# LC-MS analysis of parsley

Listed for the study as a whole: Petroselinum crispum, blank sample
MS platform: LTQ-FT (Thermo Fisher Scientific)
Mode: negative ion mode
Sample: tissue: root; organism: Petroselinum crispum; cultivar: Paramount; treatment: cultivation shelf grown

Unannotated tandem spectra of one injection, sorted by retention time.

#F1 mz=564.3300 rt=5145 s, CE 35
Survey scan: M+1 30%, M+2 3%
• 504.3663;1.00
• 270.0610;0.07
• 269.1346;0.05

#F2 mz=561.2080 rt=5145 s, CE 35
• 515.1672;1.00
• 279.3481;0.73
• 253.1097;0.07

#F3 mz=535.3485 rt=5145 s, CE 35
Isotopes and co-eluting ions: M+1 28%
• 517.4802;0.21
• 505.3517;0.10
• 499.3802;0.51
• 493.3604;0.16
• 491.3276;1.00
• 489.1281;0.98
• 463.4260;0.13
• 455.3276;0.11
• 415.4307;0.27
• 397.3870;0.33

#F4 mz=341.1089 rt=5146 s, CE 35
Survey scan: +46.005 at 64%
• 325.3463;0.24
• 324.3242;0.22
• 323.2525;1.00
• 322.0895;0.35
• 313.0744;0.11
• 297.2378;0.39
• 179.0002;0.49
• 160.9028;0.09
• 142.9633;0.09
• 113.0315;0.09

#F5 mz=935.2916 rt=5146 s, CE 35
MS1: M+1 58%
• 898.0792;0.18
• 889.6824;0.21
• 873.6451;0.18
• 797.2192;1.00
• 780.3902;0.32
• 743.3759;0.36
• 685.9291;0.21
• 627.0822;0.16
• 618.0074;0.23
• 603.8098;0.25

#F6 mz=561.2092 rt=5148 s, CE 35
• 515.1663;1.00
• 279.2484;0.70
• 253.0985;0.05

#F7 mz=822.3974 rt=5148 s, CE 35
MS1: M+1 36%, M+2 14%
• 804.8267;0.16
• 804.1492;0.63
• 786.5914;0.41
• 778.4022;0.87
• 760.3766;0.56
• 744.5978;1.00
• 726.3014;0.43
• 690.8021;0.16
• 669.4125;0.22
• 618.4941;0.19

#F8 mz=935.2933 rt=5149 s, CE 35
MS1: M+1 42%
• 919.0689;0.26
• 917.0118;0.37
• 907.8198;0.24
• 880.0674;0.20
• 797.3008;1.00
• 761.2805;0.18
• 732.3217;0.18
• 623.2355;0.24
• 620.8096;0.34
• 605.2872;0.34

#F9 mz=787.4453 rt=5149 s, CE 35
• 769.4658;0.10
• 751.5331;0.37
• 750.7316;0.12
• 749.7939;0.15
• 741.0789;0.10
• 716.1942;0.10
• 531.3075;0.09
• 457.2101;0.72
• 456.2801;1.00
• 455.2233;0.09

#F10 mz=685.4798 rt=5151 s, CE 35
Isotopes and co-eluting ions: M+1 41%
• 671.0113;0.04
• 667.3368;0.14
• 653.4239;0.05
• 639.2786;0.07
• 622.4232;0.06
• 546.7321;0.04
• 423.2703;0.09
• 349.3846;0.04
• 279.2791;1.00
• 255.3041;0.23

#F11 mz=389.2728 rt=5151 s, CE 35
• 373.3014;0.14
• 372.3363;0.14
• 371.3092;1.00
• 355.1595;0.02
• 353.1942;0.04
• 345.3442;0.03
• 343.2494;0.05

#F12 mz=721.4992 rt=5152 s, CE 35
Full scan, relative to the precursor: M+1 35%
• 703.5296;0.07
• 678.6157;0.05
• 677.4711;0.09
• 674.7916;0.11
• 640.4348;0.05
• 597.5469;0.10
• 483.3106;0.22
• 465.2414;0.18
• 391.3757;0.27
• 255.2677;1.00
